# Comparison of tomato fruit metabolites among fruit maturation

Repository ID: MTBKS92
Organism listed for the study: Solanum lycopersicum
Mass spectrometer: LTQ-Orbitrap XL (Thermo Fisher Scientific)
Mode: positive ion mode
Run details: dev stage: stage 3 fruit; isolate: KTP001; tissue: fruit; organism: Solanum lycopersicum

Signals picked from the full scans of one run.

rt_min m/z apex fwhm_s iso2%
1.26 577.958 7.1e4 21 -
1.26 109.028 6.3e4 17 -
1.28 112.051 2.3e5 5 -
1.28 263.087 1.9e5 6 -
1.28 136.062 1.9e5 7 -
1.28 324.050 1.9e5 5 -
1.28 238.092 1.2e5 7 -
1.28 244.093 1.1e5 6 -
1.28 599.058 1.1e5 12 -
1.28 172.061 8.5e4 6 -
1.28 134.063 7.7e4 7 -
1.28 339.092 7.1e4 6 -
1.31 123.047 2.0e5 6 -
1.31 332.134 2.0e5 5 -
1.31 154.086 1.9e5 7 -
1.31 364.065 1.7e5 7 -
1.31 111.008 1.4e5 5 -
1.31 137.060 1.3e5 6 -
1.31 256.129 1.2e5 5 -
1.31 594.115 1.1e5 7 -
1.31 664.117 1.1e5 5 -
1.31 372.114 1.1e5 6 -
1.31 162.022 1.1e5 5 -
1.31 321.093 1.0e5 5 -
1.31 152.071 1.0e5 6 -
1.31 211.058 8.4e4 7 -
1.31 105.037 8.1e4 4 -
1.31 102.037 6.1e4 5 -
1.31 158.017 6.0e4 5 -
1.31 106.069 5.8e4 5 -
1.31 337.077 5.3e4 8 -
1.31 457.032 4.1e4 16 -
1.31 658.127 4.0e4 18 -
1.33 423.017 1.8e5 9 -
1.33 578.267 7.5e4 6 -
1.33 404.035 5.3e4 7 -
1.33 219.134 4.6e4 5 -
1.33 292.103 4.0e4 13 -
1.35 188.092 1.3e5 9 -
1.35 173.140 1.3e5 4 -
1.35 194.085 1.0e5 6 -
1.35 631.008 8.5e4 9 -
1.35 600.061 3.8e4 7 -
1.37 438.980 2.8e5 10 -
1.37 615.035 1.6e5 9 -
1.37 128.071 1.4e5 38 -
1.37 381.079 1.1e5 6 -
1.37 308.021 9.8e4 17 -
1.37 212.008 7.6e4 10 -
1.37 212.092 4.6e4 22 -
1.37 142.050 3.5e4 17 -
1.37 229.143 3.5e4 15 -
1.37 578.439 3.4e4 10 -
1.39 409.019 2.9e5 10 -
1.39 113.035 2.3e5 5 -
1.39 245.077 2.2e5 5 -
1.39 158.045 9.6e4 7 -
1.39 284.134 7.0e4 5 -
1.39 166.072 5.4e4 5 -
1.39 619.044 5.2e4 6 -
1.39 314.145 4.7e4 7 -
1.41 176.055 2.1e5 6 -
1.41 327.035 1.0e5 7 -
1.41 221.092 1.0e5 6 -
1.41 199.181 6.7e4 11 -
1.41 578.348 6.5e4 9 -
1.41 578.189 5.7e4 9 -
1.41 578.236 4.9e4 12 -
1.41 460.973 4.7e4 15 -
1.41 427.017 4.4e4 5 -
1.41 214.011 3.9e4 5 -
1.41 423.008 3.6e4 6 -
1.41 284.018 3.6e4 95 -
1.43 147.044 2.0e5 4 -
1.43 268.946 1.3e5 9 -
1.43 474.218 1.2e5 12 -
1.43 327.040 1.1e5 6 -
1.43 578.279 1.0e5 13 -
1.43 322.107 6.4e4 6 -
1.43 277.092 5.3e4 15 -
1.43 578.197 5.1e4 26 -
1.43 658.108 4.2e4 11 -
1.45 182.077 2.9e5 10 -
1.45 188.055 2.1e5 15 -
1.45 578.042 9.2e4 8 -
1.45 183.078 8.0e4 7 -
1.45 577.937 5.8e4 10 -
1.45 312.165 5.7e4 16 -
1.45 318.191 5.6e4 15 -
1.47 199.162 1.6e5 17 -
1.47 132.110 1.6e5 16 -
1.47 319.150 1.3e5 10 -
1.47 578.086 9.2e4 10 -
1.47 226.011 7.4e4 10 -
1.47 577.989 7.2e4 12 -
1.47 578.002 7.1e4 8 -
1.47 578.225 6.3e4 13 -
1.47 578.144 5.0e4 10 -
1.47 796.646 4.2e4 18 -
1.47 276.144 4.0e4 17 -
